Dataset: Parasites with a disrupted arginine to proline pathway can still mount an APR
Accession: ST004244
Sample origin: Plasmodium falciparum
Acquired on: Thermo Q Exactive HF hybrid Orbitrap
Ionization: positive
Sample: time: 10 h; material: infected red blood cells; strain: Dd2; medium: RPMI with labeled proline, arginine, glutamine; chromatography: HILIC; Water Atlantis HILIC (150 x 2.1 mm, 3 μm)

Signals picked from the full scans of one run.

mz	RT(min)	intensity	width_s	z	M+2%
214.089	4.04	1.4e7	4	-	-
124.087	4.07	2.0e7	3	1	-
186.221	4.08	1.3e7	6	1	-
198.185	4.08	3.7e6	12	-	-
214.089	4.09	1.4e7	1	-	-
124.087	4.19	2.0e7	3	-	-
214.089	4.19	1.4e7	7	-	-
186.221	4.21	1.8e7	7	1	-
124.087	4.22	1.8e7	1	-	-
214.089	4.23	1.6e7	2	-	-
124.087	4.27	1.9e7	2	-	-
186.221	4.27	2.3e7	5	-	-
124.087	4.29	1.8e7	2	1	-
214.089	4.29	1.4e7	3	1	-
214.089	4.32	1.9e7	3	-	-
124.087	4.33	1.8e7	4	-	-
187.225	4.36	3.5e6	1	-	-
650.181	4.37	4.7e6	4	1	8
124.087	4.39	1.8e7	2	1	-
187.225	4.41	4.2e6	4	-	-
214.089	4.41	2.0e7	4	-	-
298.096	4.44	3.9e6	7	-	-
124.087	4.45	1.7e7	2	-	-
214.089	4.49	2.4e7	4	-	-
187.225	4.50	4.3e6	2	1	-
214.089	4.53	2.5e7	3	-	-
124.087	4.53	1.6e7	3	-	-
198.185	4.53	3.6e6	17	-	-
187.225	4.54	5.7e6	3	-	-
288.289	4.54	5.1e6	6	-	-
187.225	4.57	6.2e6	1	-	-
124.087	4.58	1.5e7	2	-	-
124.087	4.61	1.4e7	4	-	-
214.089	4.65	3.0e7	7	-	-
186.221	4.67	6.2e7	12	-	-
288.289	4.67	1.2e7	7	-	-
214.089	4.69	2.7e7	3	1	-
124.087	4.69	1.1e7	3	1	-
130.159	4.71	3.8e6	2	-	-
214.089	4.72	3.2e7	10	-	-
316.320	4.74	5.7e6	6	-	-
130.159	4.74	3.5e6	1	-	-
124.087	4.77	8.9e6	6	1	-
130.159	4.77	4.5e6	3	-	-
186.221	4.80	1.1e8	7	-	-
130.159	4.80	4.8e6	2	-	-
198.185	4.81	3.4e6	1	-	-
332.330	4.82	3.8e6	3	1	3
186.221	4.83	1.2e8	2	-	-
304.299	4.84	3.9e6	2	1	2
130.159	4.85	6.7e6	4	-	-
124.087	4.85	6.5e6	2	-	-
186.221	4.88	2.0e8	4	1	1
124.087	4.88	7.1e6	5	-	-
300.289	4.88	3.5e6	2	1	2
130.159	4.88	6.8e6	2	-	-
316.320	4.91	1.3e7	10	1	2
124.087	4.91	6.0e6	4	-	-
288.289	4.92	4.6e7	10	1	-
130.159	4.93	7.0e6	2	-	-
187.225	4.93	5.0e6	2	-	-
214.089	4.93	2.5e7	8	-	-
130.159	4.95	9.7e6	2	1	-
137.046	4.96	6.6e6	1	-	-
124.087	4.96	4.9e6	2	-	-
137.046	4.98	1.4e7	1	-	-
137.046	5.00	2.6e7	2	-	-
124.087	5.01	4.4e6	1	-	-
137.046	5.03	3.0e7	2	1	-
137.046	5.04	2.8e7	1	1	-
214.089	5.04	2.4e7	6	1	4
124.087	5.13	4.7e6	2	-	-
124.087	5.18	6.7e6	4	1	-
214.089	5.19	1.6e7	2	-	-
124.087	5.20	6.2e6	6	-	-
577.518	5.23	2.8e7	3	1	9
603.534	5.23	2.2e7	3	1	-
601.518	5.23	1.2e7	3	1	-
575.502	5.23	9.6e6	3	1	-
605.550	5.23	8.6e6	3	1	10
599.502	5.23	5.4e6	3	1	-
792.573	5.23	3.9e6	4	1	-
766.557	5.23	4.8e6	3	1	10
214.089	5.24	1.8e7	3	-	-
214.089	5.30	2.3e7	4	-	-
124.087	5.32	4.9e6	9	-	-
214.089	5.34	2.3e7	1	-	-
214.089	5.35	2.5e7	3	-	-
124.087	5.42	4.2e6	5	-	-
214.089	5.47	2.4e7	6	-	-
198.185	5.48	4.0e6	18	-	-
124.087	5.50	3.8e6	9	-	-
214.089	5.51	2.3e7	1	-	-
152.056	5.57	1.5e7	1	-	-
752.556	5.57	9.1e6	4	1	12
198.185	5.57	3.7e6	2	-	-
750.541	5.57	3.7e6	4	1	-
214.089	5.58	2.2e7	3	-	-
152.056	5.58	2.1e7	1	1	-
214.089	5.60	2.4e7	3	1	5
724.526	5.60	4.0e6	3	1	10
198.185	5.60	3.9e6	1	-	-
766.536	5.61	6.7e6	5	-	-
768.551	5.61	6.3e6	4	1	11
764.520	5.63	3.5e6	3	1	-
214.089	5.65	1.8e7	1	-	-
740.521	5.65	1.1e7	4	1	-
738.505	5.66	4.7e6	3	1	-
744.552	5.67	1.1e7	3	1	-
214.089	5.68	2.1e7	1	-	-
742.537	5.68	6.9e6	3	1	-
746.568	5.68	5.4e6	3	1	12
718.536	5.72	2.0e7	4	1	10
716.521	5.73	1.1e7	4	1	-
714.505	5.73	5.5e6	3	1	-
690.505	5.75	4.7e6	3	1	-
198.185	5.75	3.8e6	3	-	-
214.089	5.77	2.1e7	3	-	-
198.185	5.79	4.1e6	2	-	-
214.089	5.81	2.2e7	4	-	-
358.367	5.82	3.5e6	5	1	3
198.185	5.85	4.0e6	3	-	-
198.185	5.87	3.9e6	1	1	-
316.320	5.88	5.9e6	5	1	2
214.089	5.90	2.1e7	3	-	-
288.289	5.90	1.2e7	2	-	-
214.089	5.92	2.6e7	3	-	-
198.185	5.94	4.4e6	5	1	-
288.289	5.95	3.2e7	5	1	2
198.185	5.97	4.3e6	1	-	-
130.159	5.97	4.3e6	1	-	-
130.159	5.98	1.1e7	1	-	-
214.089	5.99	2.4e7	5	-	-
198.185	6.00	4.4e6	3	-	-
130.159	6.01	3.1e7	2	1	-
186.221	6.03	5.4e7	7	1	1
130.159	6.03	3.1e7	2	1	-
316.320	6.04	5.4e6	5	1	2
187.225	6.06	4.5e6	1	-	-
130.159	6.07	1.3e7	1	-	-
198.185	6.07	4.1e6	2	1	-
130.159	6.09	8.2e6	2	-	-
288.289	6.11	2.1e7	6	1	1
112.050	6.11	5.2e6	2	1	-
198.185	6.11	4.5e6	27	-	-
244.092	6.11	3.6e6	4	1	-
530.287	6.12	4.4e6	3	1	4
214.089	6.12	2.3e7	5	-	-
130.159	6.19	5.5e6	2	-	-
112.050	6.21	5.3e6	1	1	-
130.159	6.22	5.9e6	2	1	-
112.050	6.22	5.7e6	2	1	-
112.050	6.24	3.5e6	1	-	-
214.089	6.29	2.3e7	29	-	-
198.185	6.59	4.2e6	10	1	1
195.036	6.59	5.4e6	6	1	-
124.087	6.59	4.3e6	7	-	-
214.089	6.67	1.6e7	2	-	-
214.089	6.69	1.6e7	2	-	-
782.567	6.70	2.7e7	4	1	-
780.552	6.71	8.8e6	3	1	-
214.089	6.72	1.5e7	1	-	-
788.612	6.74	8.4e7	3	1	12
786.598	6.74	6.8e7	3	1	-
784.582	6.74	3.1e7	3	1	-
774.598	6.77	1.3e7	3	1	12
84.508	6.77	6.7e6	4	-	-
772.582	6.77	4.4e6	3	1	-
760.582	6.78	2.5e8	4	1	12
84.508	6.78	7.0e6	3	-	-
84.509	6.78	5.3e6	1	-	-
758.567	6.80	6.2e7	4	1	-
756.551	6.81	1.2e7	4	1	-
746.568	6.82	1.7e7	3	1	26
84.508	6.82	4.7e6	2	-	-
734.567	6.83	7.7e7	4	1	11
732.552	6.83	4.6e7	4	1	-
730.537	6.83	6.8e6	4	1	-
186.221	6.84	5.2e6	3	-	-
720.552	6.86	9.3e6	3	1	10
706.536	6.87	1.7e7	3	-	-
704.520	6.87	5.9e6	3	1	-
214.089	6.87	1.9e7	3	-	-
707.540	6.88	6.8e6	4	1	4
174.136	6.90	1.4e7	1	1	-
186.221	6.91	7.2e6	7	1	1
173.130	6.91	3.5e6	1	-	-
128.131	6.92	7.9e6	2	-	-
138.127	6.92	7.8e6	2	-	-
214.089	6.93	1.8e7	3	-	-
174.136	6.94	5.1e7	3	1	-
128.131	6.94	9.9e6	2	1	-
173.130	6.94	5.0e6	2	1	3
198.185	6.94	3.5e6	2	-	-
138.128	6.95	1.3e7	2	-	-
173.130	6.95	3.9e6	2	1	-
138.127	6.96	1.3e7	2	1	-
214.089	6.97	2.1e7	6	-	-
138.128	6.99	1.0e7	2	1	-
138.127	7.00	9.0e6	2	-	-
198.185	7.02	3.5e6	4	-	-
622.442	7.06	7.4e6	3	1	7
186.221	7.08	6.7e6	9	-	-
214.089	7.09	1.7e7	9	-	-
198.185	7.10	3.4e6	9	-	-
186.221	7.21	6.5e6	3	1	-
214.089	7.23	1.6e7	5	-	-
74.096	7.24	3.8e6	1	1	-
74.096	7.25	4.0e6	3	1	-
650.438	7.26	5.5e6	5	1	8
186.221	7.26	6.7e6	1	-	-
74.096	7.28	3.6e6	1	-	-
186.221	7.30	6.3e6	2	1	-
214.089	7.31	1.6e7	2	-	-
186.221	7.32	6.5e6	2	-	-
703.573	7.35	2.7e7	4	1	10
725.555	7.35	5.4e6	7	1	9
186.221	7.36	5.8e6	1	-	-
214.089	7.36	1.8e7	3	-	-
186.221	7.38	6.1e6	2	1	-
226.951	7.39	1.4e7	1	-	-
158.964	7.41	1.5e7	1	-	-
90.976	7.41	2.5e7	1	-	-
90.976	7.42	3.7e7	1	-	-
226.951	7.42	2.1e8	1	-	-
158.964	7.45	8.4e7	3	-	-
227.954	7.45	1.3e7	2	-	-
90.976	7.45	1.1e8	1	1	-
90.976	7.46	1.1e8	1	1	-
228.955	7.46	5.2e6	3	-	-
226.951	7.46	3.7e8	2	-	-
430.913	7.46	7.0e7	8	1	3
362.925	7.46	6.6e7	8	1	-
498.900	7.46	3.8e7	7	1	-
566.887	7.46	2.8e7	7	1	3
634.874	7.46	2.0e7	7	1	4
702.861	7.46	1.7e7	7	1	4
770.848	7.46	1.4e7	6	1	4
736.855	7.46	4.4e6	6	1	-
90.976	7.48	1.1e8	2	-	-
90.976	7.49	1.2e8	2	-	-
228.955	7.49	4.6e6	2	1	-
226.951	7.49	3.7e8	3	-	-
158.964	7.49	8.5e7	4	-	-
294.938	7.49	2.6e7	8	-	-
214.089	7.51	1.0e7	2	-	-
236.071	7.51	4.2e6	7	1	4
90.976	7.52	9.6e7	1	-	-
226.951	7.53	3.0e8	3	-	-
90.976	7.53	8.8e7	2	-	-
90.976	7.55	7.1e7	1	-	-
214.089	7.56	1.4e7	3	-	-
90.976	7.56	6.9e7	3	-	-
158.964	7.61	2.4e7	5	-	-
90.976	7.61	3.6e7	2	-	-
126.136	7.61	5.0e6	1	-	-
142.948	7.64	1.2e7	1	-	-
170.100	7.64	6.4e6	4	1	-
90.976	7.64	2.8e7	1	-	-
80.131	7.64	3.5e6	3	1	-
126.136	7.64	9.2e6	3	1	1
90.976	7.65	2.9e7	3	-	-
214.089	7.65	2.0e7	10	-	-
322.886	7.66	6.1e6	8	1	-
300.904	7.67	6.7e6	8	-	-
254.899	7.67	6.3e6	6	1	-
164.930	7.67	3.8e7	6	-	-
232.917	7.67	1.3e7	8	-	-
90.976	7.68	2.1e7	2	-	-
142.948	7.69	3.9e7	3	-	-
262.906	7.69	1.1e7	6	-	-
284.888	7.69	7.2e6	7	-	-
382.865	7.69	3.6e6	5	-	-
374.857	7.69	3.6e6	7	-	-
142.948	7.70	3.5e7	3	-	-
90.976	7.71	1.6e7	2	-	-
90.976	7.73	1.5e7	1	1	-
74.096	7.73	3.9e6	5	-	-
254.899	7.74	4.4e6	3	-	-
214.089	7.74	1.7e7	2	-	-
90.976	7.75	1.5e7	2	-	-
108.084	7.75	4.0e6	1	-	-
108.084	7.76	3.8e6	2	-	-
142.948	7.77	1.9e7	1	-	-
214.089	7.78	1.7e7	4	1	-
142.948	7.78	1.8e7	2	-	-
122.925	7.80	7.4e6	1	-	-
242.925	7.81	9.8e6	8	1	1
180.904	7.81	8.1e6	8	-	-
153.077	7.81	5.7e6	2	-	-
158.922	7.81	3.8e6	3	-	-
258.899	7.83	6.6e6	2	1	15
196.878	7.83	5.2e6	2	-	-
122.925	7.84	1.4e7	3	-	-
274.873	7.84	3.6e6	4	1	22
258.899	7.86	6.4e6	1	-	-
186.221	7.86	8.3e6	22	-	-
548.311	7.86	4.2e6	4	1	6
510.355	7.87	5.6e6	4	-	-
104.107	7.88	4.5e6	1	1	-
90.976	7.89	3.6e6	2	-	-
142.948	7.89	5.3e6	2	-	-
214.089	7.89	1.8e7	3	-	-
164.930	7.90	4.3e6	2	-	-
122.925	7.90	4.8e6	2	-	-
104.107	7.90	4.3e6	3	-	-
226.951	7.90	4.2e6	9	-	-
142.948	7.92	5.6e6	3	-	-
164.930	7.92	4.3e6	1	-	-
214.089	7.93	1.9e7	2	1	-
186.221	7.95	9.1e6	5	1	-
164.930	7.95	4.2e6	3	-	-
214.089	7.96	1.8e7	1	-	-
198.185	7.98	3.5e6	15	-	-
214.089	7.99	1.8e7	3	-	-
186.221	8.04	8.9e6	4	1	-
261.087	8.07	6.1e7	1	-	-
315.017	8.07	9.6e6	2	1	14
299.043	8.07	1.4e7	8	1	7
283.069	8.09	2.0e7	6	1	5
198.185	8.09	3.7e6	6	-	-
277.061	8.11	8.5e7	2	1	5
239.105	8.11	4.9e8	4	1	1
262.090	8.11	1.5e7	4	1	-
737.284	8.11	5.4e6	3	1	9
277.061	8.12	8.1e7	2	1	6
499.186	8.12	3.3e7	4	1	8
477.204	8.12	2.7e7	3	1	8
515.160	8.12	7.2e6	3	1	15
261.087	8.12	1.7e8	3	-	-
241.101	8.12	2.2e7	4	-	-
521.168	8.12	8.1e6	4	1	8
263.083	8.12	7.5e6	4	-	-
315.017	8.18	5.7e6	3	1	14
124.087	8.22	5.5e6	2	-	-
214.089	8.23	3.1e7	13	-	-
124.087	8.27	1.0e7	4	-	-
116.071	8.27	4.9e6	1	-	-
124.087	8.30	9.5e6	1	-	-
116.071	8.30	8.5e6	4	1	-
116.071	8.31	8.2e6	1	1	7
124.087	8.32	1.0e7	2	-	-
214.089	8.34	2.2e7	9	-	-
247.166	8.36	7.3e7	12	1	-
124.087	8.36	1.1e7	5	-	-
104.107	8.40	4.1e6	1	-	-
104.107	8.42	2.3e7	1	-	-
104.107	8.44	6.1e7	2	-	-
214.089	8.44	2.5e7	2	1	-
104.107	8.45	8.9e7	2	1	-
104.107	8.48	1.1e8	2	1	-
214.089	8.48	2.4e7	7	-	-
104.107	8.48	1.0e8	2	1	-
132.077	8.49	6.2e6	1	-	-
132.077	8.51	9.8e6	2	-	-
132.077	8.54	9.3e6	2	1	1
186.221	8.54	1.0e7	32	-	-
198.185	8.57	4.4e6	30	-	-
104.107	8.58	7.4e6	2	-	-
214.089	8.62	2.2e7	3	-	-
247.166	8.64	5.1e6	5	-	-
186.221	8.66	1.0e7	3	-	-
186.221	8.76	1.0e7	6	-	-
151.035	8.77	4.6e6	3	-	-
151.035	8.81	5.9e6	3	-	-
214.089	8.85	2.2e7	9	-	-
204.123	8.86	9.2e6	4	1	1
151.035	8.86	4.6e6	2	-	-
151.035	8.89	4.0e6	3	1	-
146.117	8.95	4.2e6	4	1	-
118.086	8.98	5.8e6	2	-	-
162.112	8.98	3.9e6	1	-	-
118.086	9.00	7.3e6	1	1	-
118.086	9.02	1.1e7	2	-	-
162.112	9.02	9.7e6	2	1	1
214.089	9.02	2.5e7	19	1	4
118.086	9.04	1.4e7	3	-	-
186.221	9.04	1.1e7	19	1	-
125.986	9.07	8.8e6	2	-	-
131.118	9.09	4.8e6	2	-	-
118.086	9.10	1.6e7	2	1	-
186.221	9.11	1.0e7	13	1	-
131.118	9.11	1.0e7	3	1	-
125.986	9.11	9.1e6	4	-	-
167.013	9.11	4.1e6	22	-	-
118.086	9.13	2.3e7	2	-	-
118.086	9.14	3.1e7	2	-	-
118.086	9.19	2.8e7	3	1	-
125.986	9.21	7.7e6	5	-	-
214.089	9.24	2.3e7	7	1	-
118.086	9.25	6.2e6	2	-	-
198.185	9.25	4.3e6	39	-	-
125.986	9.29	6.0e6	1	-	-
125.986	9.30	6.5e6	3	-	-
118.086	9.30	4.3e6	3	-	-
214.089	9.31	2.4e7	2	-	-
177.119	9.31	1.0e7	1	-	-
125.986	9.32	5.3e6	2	-	-
175.119	9.33	7.9e6	1	1	3
214.089	9.36	2.6e7	13	1	-
